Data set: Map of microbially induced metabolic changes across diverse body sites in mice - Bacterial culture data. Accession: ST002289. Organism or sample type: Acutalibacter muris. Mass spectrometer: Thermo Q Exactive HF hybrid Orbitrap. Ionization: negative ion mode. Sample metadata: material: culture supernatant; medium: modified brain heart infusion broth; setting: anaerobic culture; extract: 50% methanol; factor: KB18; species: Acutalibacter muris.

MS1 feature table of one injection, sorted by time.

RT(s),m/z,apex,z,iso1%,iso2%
410,419.205,4.7e4,-,-,-
410,370.821,2.8e4,-,-,-
410,306.828,2.4e4,-,-,-
410,325.064,2.3e4,-,-,-
410,420.748,1.9e4,-,-,-
410,421.202,1.8e4,-,-,-
410,174.864,1.7e4,-,-,-
410,472.761,1.6e4,-,-,-
410,501.142,1.6e4,-,-,-
410,418.751,1.3e4,-,-,-
410,374.815,1.2e4,-,-,-
410,449.965,1.1e4,-,-,-
410,320.805,1.1e4,-,-,-
411,257.956,7.6e4,-,-,-
411,441.187,6.5e4,1,19,29
411,304.831,6.0e4,-,-,-
411,346.815,5.9e4,-,-,-
411,232.896,3.3e4,-,-,-
411,372.818,2.6e4,-,-,-
411,279.058,2.3e4,-,-,-
411,499.145,2.0e4,-,-,-
411,190.042,1.9e4,-,-,-
411,406.771,1.9e4,-,-,-
411,416.800,1.7e4,-,-,-
411,462.732,1.4e4,-,-,-
411,347.046,1.4e4,-,-,-
411,478.706,1.3e4,-,-,-
411,488.735,1.3e4,-,-,-
411,496.767,1.2e4,-,-,-
411,446.020,1.1e4,-,-,-
411,339.014,1.1e4,-,-,-
411,588.236,1.1e4,-,-,-
411,265.987,7.7e4,-,-,-
411,188.045,7.3e4,-,-,-
411,302.834,6.1e4,-,-,-
411,293.149,5.7e4,1,15,-
411,61.988,4.8e4,-,-,-
411,246.873,3.4e4,-,-,-
411,146.982,2.7e4,-,-,-
411,267.984,2.7e4,-,-,-
412,283.162,9.3e4,-,-,-
412,312.863,7.3e4,-,-,-
412,451.215,6.8e4,1,16,-
412,354.847,6.1e4,-,-,-
412,364.197,5.9e4,-,-,-
412,388.062,4.7e4,1,15,33
412,199.077,3.7e4,-,-,-
412,310.149,3.5e4,-,-,-
412,414.803,3.2e4,-,-,-
412,422.834,3.1e4,-,-,-
412,440.805,2.4e4,-,-,-
412,412.806,2.2e4,-,-,-
412,430.776,1.8e4,-,-,-
412,318.119,1.7e4,-,-,-
412,74.962,1.6e4,-,-,-
412,509.174,1.5e4,-,-,-
412,428.779,1.5e4,-,-,-
412,112.977,1.3e4,-,-,-
412,415.200,1.2e4,-,-,-
412,328.837,1.2e4,-,-,-
412,426.828,1.1e4,-,-,-
413,459.226,9.8e4,1,22,-
413,364.876,9.6e4,-,-,-
413,529.284,9.0e4,-,-,-
413,155.009,8.1e4,-,-,-
413,111.020,7.2e4,-,-,-
413,366.873,6.1e4,-,-,-
413,356.844,5.8e4,-,-,-
413,227.139,5.2e4,1,18,-
413,314.860,4.9e4,-,-,-
413,286.176,4.3e4,1,14,-
413,586.239,3.6e4,1,32,-
413,380.850,3.5e4,-,-,-
413,179.055,3.1e4,-,-,-
413,300.883,3.1e4,-,-,-
413,424.831,3.0e4,-,-,-
413,296.064,2.9e4,-,-,-
413,382.847,2.8e4,-,-,-
413,144.967,2.6e4,-,-,-
413,247.111,2.4e4,-,-,-
413,336.166,2.2e4,-,-,-
413,186.917,2.2e4,-,-,-
413,456.049,2.2e4,-,-,-
413,358.841,2.1e4,-,-,-
413,492.819,1.9e4,-,-,-
413,438.808,1.8e4,-,-,-
413,105.957,1.5e4,-,-,-
413,654.226,1.5e4,-,-,-
413,482.790,1.5e4,-,-,-
413,519.202,1.4e4,-,-,-
413,506.795,1.4e4,-,-,-
413,480.793,1.2e4,-,-,-
413,498.764,1.1e4,-,-,-
413,368.870,1.1e4,-,-,-
413,432.863,4.7e4,-,-,-
413,434.860,3.3e4,-,-,-
413,508.792,1.6e4,-,-,-
413,490.821,1.6e4,-,-,-
413,212.967,1.5e4,-,-,-
414,157.870,5.7e4,-,-,-
414,450.834,2.0e4,-,-,-
414,222.996,1.1e4,-,-,-
415,134.865,1.0e5,-,-,-
415,254.904,9.9e4,-,-,-
415,136.862,6.1e4,-,-,-
415,324.888,5.0e4,-,-,-
415,316.873,3.1e4,-,-,-
415,448.837,2.9e4,-,-,-
415,256.901,2.8e4,-,-,-
415,392.876,2.4e4,-,-,-
415,500.850,2.3e4,-,-,-
415,518.821,1.3e4,-,-,-
415,298.061,1.2e4,-,-,-
415,568.837,1.2e4,-,-,-
415,570.834,1.1e4,-,-,-
415,442.892,1.0e5,-,-,-
415,390.879,7.4e4,-,-,-
415,510.879,4.6e4,-,-,-
415,159.869,3.4e4,-,-,-
415,444.889,3.1e4,-,-,-
415,516.824,2.1e4,-,-,-
415,112.976,2.0e4,-,-,-
415,384.860,2.0e4,-,-,-
415,502.847,1.6e4,-,-,-
415,584.811,1.5e4,-,-,-
415,406.852,1.5e4,-,-,-
415,512.876,1.5e4,-,-,-
415,459.994,1.4e4,-,-,-
415,332.163,1.4e4,-,-,-
415,514.268,1.2e4,-,-,-
416,113.007,1.1e5,-,-,-
416,180.066,2.6e4,-,-,-
416,338.865,1.9e4,-,-,-
416,324.019,1.4e4,-,-,-
417,328.113,2.9e4,-,-,-
417,112.996,1.6e4,-,-,-
417,351.150,1.1e4,-,-,-
417,112.665,1.1e4,-,-,-
417,266.061,1.1e5,1,8,-
417,596.268,9.2e4,1,33,-
417,334.048,7.8e4,1,12,-
417,458.866,5.8e4,-,-,-
417,402.035,5.7e4,-,-,-
417,664.255,3.5e4,1,45,-
417,361.105,3.4e4,-,-,-
417,526.853,3.4e4,-,-,-
417,578.866,2.6e4,-,-,-
417,460.863,2.1e4,-,-,-
417,418.009,1.7e4,-,-,-
417,214.048,1.5e4,-,-,-
417,368.032,1.4e4,-,-,-
417,530.287,1.4e4,-,-,-
417,528.850,1.3e4,-,-,-
417,350.022,1.3e4,-,-,-
417,474.839,1.3e4,-,-,-
417,216.134,1.2e4,-,-,-
417,392.006,1.2e4,-,-,-
417,553.983,1.2e4,-,-,-
417,358.957,1.1e4,-,-,-
417,300.971,1.1e4,-,-,-
417,360.097,1.1e4,-,-,-
418,348.894,4.8e4,-,-,-
418,344.003,3.9e4,-,-,-
418,470.022,3.9e4,-,-,-
418,416.881,3.6e4,-,-,-
418,411.990,3.2e4,-,-,-
418,488.059,2.7e4,-,-,-
418,538.009,2.4e4,-,-,-
418,479.978,2.2e4,-,-,-
418,527.213,2.1e4,-,-,-
418,594.840,2.0e4,-,-,-
418,129.975,2.0e4,-,-,-
418,605.997,1.8e4,-,-,-
418,342.875,1.8e4,-,-,-
418,547.965,1.6e4,-,-,-
418,254.161,1.6e4,-,-,-
418,732.242,1.5e4,-,-,-
418,485.996,1.5e4,-,-,-
418,292.985,1.4e4,-,-,-
418,224.998,1.3e4,-,-,-
418,542.827,1.1e4,-,-,-
419,269.111,1.1e5,1,12,-
419,394.889,8.9e4,1,7,-
419,154.995,6.6e4,-,-,-
419,604.869,4.9e4,-,-,-
419,337.098,3.1e4,-,-,-
419,280.907,2.5e4,-,-,-
419,534.065,2.5e4,-,-,-
419,672.856,2.0e4,-,-,-
419,290.970,1.5e4,-,-,-
419,303.971,1.4e4,-,-,-
419,405.085,1.3e4,-,-,-
419,196.946,8.7e4,-,-,-
419,536.882,8.2e4,1,9,-
419,466.077,7.1e4,1,11,10
419,588.895,6.0e4,1,16,-
419,159.869,4.8e4,-,-,-
419,259.981,3.8e4,-,-,-
419,484.868,3.7e4,-,-,-
419,327.968,3.0e4,-,-,-
419,552.856,2.5e4,-,-,-
419,656.882,2.0e4,-,-,-
419,556.046,1.6e4,-,-,-
419,181.965,1.6e4,-,-,-
419,620.843,1.5e4,-,-,-
419,602.052,1.3e4,-,-,-
420,334.176,2.7e4,-,-,-
420,249.807,2.2e4,-,-,-
420,395.955,1.7e4,-,-,-
420,151.996,1.6e4,-,-,-
421,112.975,1.6e4,-,-,-
421,301.970,1.2e4,-,-,-
421,470.892,1.1e4,-,-,-
422,423.017,1.1e5,1,14,-
422,112.963,9.9e4,-,-,-
422,543.017,7.9e4,1,13,-
422,210.087,6.9e4,-,-,-
422,491.004,6.3e4,1,14,-
422,329.027,6.2e4,1,18,31
422,261.040,5.6e4,1,14,33
422,293.051,5.4e4,1,12,-
422,558.991,3.6e4,1,22,-
422,611.004,3.5e4,-,-,-
422,344.217,3.5e4,-,-,-
422,225.063,2.7e4,-,-,-
422,397.014,2.5e4,-,-,-
422,416.998,2.2e4,-,-,-
422,278.074,2.2e4,-,-,-
422,465.001,2.0e4,-,-,-
422,309.024,1.9e4,-,-,-
422,556.174,1.7e4,-,-,-
422,678.992,1.5e4,-,-,-
422,565.127,1.5e4,-,-,-
422,412.988,1.4e4,-,-,-
422,484.985,1.4e4,-,-,-
422,530.863,1.4e4,-,-,-
422,694.966,1.3e4,-,-,-
422,532.988,1.3e4,-,-,-
422,345.001,1.2e4,-,-,-
422,249.087,1.2e4,-,-,-
422,277.014,1.1e4,-,-,-
422,438.991,1.0e4,-,-,-
423,113.007,1.1e5,-,-,-
423,429.152,5.3e4,1,21,-
423,349.011,3.9e4,-,-,-
423,497.140,3.3e4,1,21,-
423,488.187,2.2e4,-,-,-
423,150.055,2.0e4,-,-,-
423,626.978,1.7e4,-,-,-
423,116.050,1.6e4,-,-,-
423,112.977,1.5e4,-,-,-
423,311.106,1.4e4,-,-,-
423,112.995,2.0e4,-,-,-
423,152.977,1.1e4,-,-,-
424,84.990,8.5e4,-,-,-
424,102.948,7.6e4,-,-,-
424,420.072,3.7e4,-,-,-
424,112.993,1.6e4,-,-,-
425,112.963,9.9e4,-,-,-
425,113.008,9.1e4,-,-,-
425,157.011,8.9e4,-,-,-
425,331.106,8.3e4,-,-,-
425,249.807,3.4e4,-,-,-
425,192.928,3.3e4,-,-,-
425,462.876,2.7e4,-,-,-
425,376.186,2.7e4,1,21,-
425,410.863,2.2e4,-,-,-
425,471.280,2.1e4,-,-,-
425,299.918,1.9e4,-,-,-
425,328.902,1.3e4,-,-,-
425,287.970,1.1e4,-,-,-
425,409.309,1.1e4,-,-,-
425,550.039,1.1e4,-,-,-
425,569.255,1.9e4,-,-,-
425,256.919,1.1e4,-,-,-
427,260.056,1.5e4,-,-,-
427,623.953,1.3e4,-,-,-
427,319.075,9.7e4,1,9,6
427,419.992,9.7e4,1,15,-
427,232.004,8.1e4,1,7,6
427,401.196,7.3e4,1,19,-
427,293.973,6.7e4,-,-,-
427,487.979,5.1e4,-,-,-
427,367.978,4.7e4,-,-,-
427,435.965,3.5e4,-,-,-
427,299.991,3.1e4,-,-,-
427,206.001,3.1e4,-,-,-
427,361.960,2.6e4,-,-,-
427,356.138,2.3e4,-,-,-
427,503.953,2.3e4,-,-,-
427,429.947,2.2e4,-,-,-
427,387.062,2.2e4,-,-,-
427,429.216,2.1e4,1,26,-
427,555.966,2.0e4,-,-,-
427,397.018,2.0e4,-,-,-
427,288.122,2.0e4,-,-,-
427,455.049,1.8e4,-,-,-
427,571.940,1.5e4,-,-,-
427,372.212,1.5e4,-,-,-
427,497.934,1.3e4,-,-,-
427,341.976,1.2e4,-,-,-
427,100.040,1.2e4,-,-,-
427,149.042,1.2e4,-,-,-
427,646.255,1.1e4,-,-,-
427,409.963,1.1e4,-,-,-
427,235.108,1.1e4,-,-,-
428,299.113,6.3e4,1,14,16
428,345.119,1.8e4,-,-,-
428,188.035,1.3e4,-,-,-
428,112.978,1.2e4,-,-,-
428,273.988,1.2e4,-,-,-
428,207.998,1.1e4,-,-,-
429,134.047,1.3e4,-,-,-
430,112.993,1.5e4,-,-,-
430,248.079,1.4e4,-,-,-
431,318.148,2.7e4,-,-,-
431,331.106,1.1e5,-,-,-
431,239.103,1.9e4,-,-,-
432,364.186,2.3e4,1,28,-
432,482.051,1.9e4,-,-,-
432,90.009,1.2e4,-,-,-
432,192.932,1.1e4,-,-,-
434,352.085,3.3e4,1,10,-
435,159.869,9.7e4,-,-,-
435,249.807,6.7e4,-,-,-
435,351.040,5.5e4,1,11,-
435,316.737,5.1e4,-,-,-
435,261.123,3.7e4,1,13,-
435,414.064,3.2e4,-,-,-
435,419.028,2.1e4,-,-,-
435,180.875,2.0e4,-,-,-
435,305.035,1.6e4,-,-,-
435,551.317,1.4e4,-,-,-
435,320.160,1.3e4,-,-,-
436,402.116,3.6e4,-,-,-
436,318.736,2.2e4,-,-,-
436,185.056,2.1e4,-,-,-
436,367.014,1.1e4,-,-,-
436,299.027,1.4e4,-,-,-
436,112.995,1.2e4,-,-,-
437,316.186,6.7e4,1,14,-
437,113.008,5.5e4,-,-,-
437,188.932,4.1e4,-,-,-
437,400.086,1.7e4,-,-,-
437,85.999,1.3e4,-,-,-
438,521.184,4.1e4,1,27,-
438,431.228,3.2e4,1,19,-
438,226.799,2.6e4,-,-,-
438,144.943,2.5e4,-,-,-
438,333.030,2.3e4,-,-,-
438,277.118,2.1e4,-,-,-
438,391.197,1.8e4,-,-,-
438,260.915,1.7e4,-,-,-
438,599.317,1.2e4,-,-,-
438,311.048,4.6e4,1,10,-
438,192.928,4.3e4,-,-,-
438,105.960,4.1e4,-,-,-
438,357.213,1.3e4,-,-,-
438,265.043,1.1e4,-,-,-
440,358.197,5.1e4,1,15,-
440,372.212,3.1e4,1,21,-
440,380.178,1.2e4,-,-,-
440,159.867,1.1e4,-,-,-
441,102.948,8.7e4,-,-,-
441,105.989,6.3e4,-,-,-
441,354.163,4.5e4,1,14,-
441,191.931,2.0e4,-,-,-
441,300.134,1.8e4,-,-,-
441,240.098,1.4e4,-,-,-
441,331.103,6.7e4,-,-,-
442,299.121,4.1e4,1,15,-
443,303.095,5.2e4,1,17,-
443,112.963,3.8e4,-,-,-
443,146.082,3.4e4,-,-,-
443,333.074,2.0e4,-,-,-
443,329.988,2.0e4,-,-,-
443,320.032,1.7e4,-,-,-
443,272.160,1.7e4,-,-,-
443,214.069,1.2e4,-,-,-
443,83.025,1.0e4,-,-,-
444,252.045,2.3e4,-,-,-
444,347.121,1.4e4,-,-,-
444,342.177,1.3e4,-,-,-
444,255.131,5.5e4,1,13,-
444,289.955,1.8e4,-,-,-
444,140.985,1.5e4,-,-,-
444,303.166,1.3e4,-,-,-
444,194.891,1.3e4,-,-,-
444,287.955,1.2e4,-,-,-
444,257.161,1.1e4,-,-,-
444,406.196,1.1e4,-,-,-
445,383.121,9.4e4,1,23,-
445,279.134,8.9e4,1,14,-
445,332.014,6.0e4,1,14,7
445,465.171,5.6e4,1,18,-
445,384.027,5.5e4,1,12,-
445,325.995,4.7e4,1,11,10
445,399.094,3.1e4,-,-,-
445,270.035,2.7e4,-,-,-
445,238.024,2.5e4,-,-,-
